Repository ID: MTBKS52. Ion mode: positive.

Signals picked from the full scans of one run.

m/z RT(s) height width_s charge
223.984 942 4.2e1 7 -
470.454 942 1.9e1 4 -
646.581 942 5.0e1 5 -
676.623 942 3.8e1 5 -
520.445 942 3.3e1 6 -
146.981 942 2.8e1 19 -
625.603 942 2.3e1 15 -
245.877 942 1.6e1 5 -
529.339 943 4.2e1 9 -
577.502 943 3.6e1 3 -
551.501 943 3.5e1 8 -
614.513 943 3.2e1 7 -
115.967 943 2.7e1 6 -
509.469 943 1.6e1 5 -
113.968 943 1.5e1 7 -
969.488 943 1.4e1 5 -
365.252 943 5.7e1 7 -
537.485 943 2.7e1 5 -
670.586 943 2.6e1 9 -
492.419 943 2.2e1 6 -
608.569 944 6.6e1 8 -
616.530 944 4.9e1 4 -
570.567 944 3.5e1 3 -
598.569 944 3.4e1 6 -
619.555 944 3.2e1 10 -
677.629 944 2.5e1 7 -
102.135 944 1.9e1 13 -
679.660 944 1.6e1 5 -
114.022 944 1.6e1 4 -
552.511 944 8.2e1 6 -
583.559 944 2.3e1 3 -
590.527 945 7.7e1 14 -
604.535 945 6.9e1 7 -
526.499 945 5.1e1 5 -
624.594 945 5.1e1 18 -
630.549 945 4.5e1 15 -
600.367 945 3.7e1 5 -
665.628 945 2.8e1 5 -
594.555 945 8.4e1 16 1
588.506 945 5.5e1 7 -
243.878 945 4.8e1 9 -
589.502 945 4.1e1 3 -
165.990 945 2.4e1 4 -
506.432 945 2.3e1 8 -
470.444 945 2.1e1 7 -
142.993 945 2.0e1 7 -
184.982 946 7.3e1 4 -
636.600 946 5.7e1 11 -
644.560 946 4.3e1 4 -
223.984 946 3.5e1 5 -
145.954 946 2.9e1 5 -
611.582 946 2.5e1 3 -
716.637 946 2.2e1 5 -
568.533 946 6.6e1 4 -
622.578 946 6.6e1 12 -
602.530 946 5.9e1 10 -
553.517 946 5.0e1 18 -
406.306 946 4.9e1 3 -
565.510 946 4.3e1 5 -
496.458 946 3.5e1 4 -
659.572 946 2.5e1 5 -
585.476 946 2.2e1 6 -
705.650 946 1.5e1 6 -
975.483 947 8.3e1 4 1
976.479 947 5.6e1 5 -
399.195 947 3.6e1 4 -
814.451 947 3.4e1 3 -
569.559 947 3.0e1 8 -
613.482 947 2.4e1 5 -
607.386 947 8.0e1 4 -
554.524 947 7.6e1 8 -
562.498 947 7.0e1 25 -
596.566 947 6.0e1 19 -
674.605 947 4.4e1 9 -
356.177 947 4.2e1 3 -
939.492 947 3.1e1 6 -
484.455 947 2.7e1 14 -
601.498 947 2.5e1 4 -
698.608 947 2.2e1 5 -
101.013 947 2.0e1 4 -
702.311 947 1.5e1 3 -
576.502 948 6.1e1 6 -
524.487 948 5.3e1 4 -
352.173 948 4.4e1 5 -
664.625 948 4.4e1 3 -
607.563 948 3.4e1 4 -
927.158 948 2.7e1 11 -
245.874 948 1.9e1 10 -
591.524 948 5.1e1 6 -
553.356 948 3.6e1 3 -
575.487 948 3.4e1 7 -
680.638 948 2.1e1 5 -
608.566 949 7.4e1 6 -
560.472 949 4.9e1 10 -
581.541 949 4.6e1 14 -
666.640 949 3.6e1 10 -
494.444 949 2.8e1 5 -
656.561 949 2.8e1 4 -
552.514 949 8.1e1 5 -
568.546 949 6.4e1 4 -
574.494 949 5.7e1 15 -
551.498 949 4.6e1 24 -
512.490 949 4.6e1 5 -
593.535 949 4.3e1 3 -
672.601 949 3.9e1 7 -
586.498 949 3.5e1 5 -
482.436 949 2.5e1 5 -
113.973 949 1.6e1 5 -
705.669 949 1.4e1 6 -
644.567 950 4.2e1 5 -
506.443 950 2.7e1 8 -
1167.566 950 1.7e1 7 -
536.486 950 6.4e1 11 -
540.514 950 6.1e1 26 -
638.616 950 5.2e1 8 -
678.642 950 3.6e1 4 -
635.591 950 2.9e1 4 -
518.435 950 2.5e1 6 -
442.299 950 2.1e1 3 -
693.657 950 1.5e1 5 -
576.509 951 7.5e1 54 1
548.479 951 5.7e1 7 -
610.589 951 4.8e1 5 -
589.513 951 3.3e1 4 -
690.447 951 3.1e1 4 -
684.592 951 2.0e1 6 -
229.135 951 1.8e1 3 -
559.340 951 1.4e1 7 -
975.468 951 4.4e1 3 -
593.545 951 4.3e1 5 -
674.615 951 3.9e1 6 -
614.529 951 3.7e1 9 -
544.448 951 2.3e1 4 -
657.588 951 1.6e1 4 -
585.565 951 1.5e1 4 -
510.468 952 6.5e1 9 1
663.623 952 3.1e1 7 -
527.387 952 2.3e1 6 -
573.354 952 1.7e1 4 -
485.312 952 5.4e1 6 -
579.530 952 4.9e1 22 -
661.583 952 3.1e1 8 -
572.468 952 2.7e1 5 -
612.595 952 1.8e1 3 -
602.375 952 1.6e1 4 -
554.532 953 7.2e1 4 -
522.469 953 5.9e1 20 1
624.602 953 5.0e1 12 -
686.602 953 3.3e1 3 -
633.369 953 3.1e1 5 -
688.616 953 3.1e1 5 -
928.171 953 1.5e1 9 -
601.213 953 1.5e1 6 -
715.433 953 1.4e1 4 -
582.545 953 5.9e1 7 -
650.613 953 5.7e1 25 -
662.614 953 4.8e1 4 -
546.461 953 3.2e1 4 -
378.198 953 2.8e1 4 -
634.582 954 7.2e1 21 -
660.596 954 6.3e1 12 -
609.561 954 4.4e1 5 -
639.609 954 3.3e1 6 -
587.502 954 2.4e1 6 -
648.604 954 6.9e1 5 -
609.574 954 4.5e1 6 -
672.578 954 3.2e1 4 -
146.986 954 2.3e1 5 -
497.452 954 2.1e1 4 -
103.963 954 2.1e1 7 -
728.644 954 1.7e1 7 -
397.267 955 5.0e1 6 -
664.626 955 4.9e1 6 -
607.551 955 4.6e1 13 -
676.618 955 4.1e1 9 -
532.448 955 3.5e1 8 -
704.652 955 2.7e1 5 -
515.318 955 1.8e1 4 -
592.536 955 8.1e1 4 -
568.539 955 7.6e1 9 -
567.525 955 6.2e1 3 -
630.547 955 4.9e1 9 -
644.556 955 4.5e1 10 -
521.461 955 2.3e1 6 -
710.601 955 1.5e1 5 -
620.565 956 7.2e1 14 -
579.526 956 4.7e1 12 -
605.542 956 4.3e1 14 -
674.597 956 3.9e1 12 -
338.321 956 3.5e1 4 -
555.518 956 3.0e1 3 -
570.542 956 3.0e1 3 -
575.494 956 2.6e1 7 -
500.492 956 2.4e1 3 -
573.475 956 2.4e1 16 -
519.428 956 1.8e1 4 -
527.498 956 1.7e1 4 -
158.963 956 1.5e1 6 -
662.602 956 5.9e1 4 -
523.323 956 4.7e1 4 -
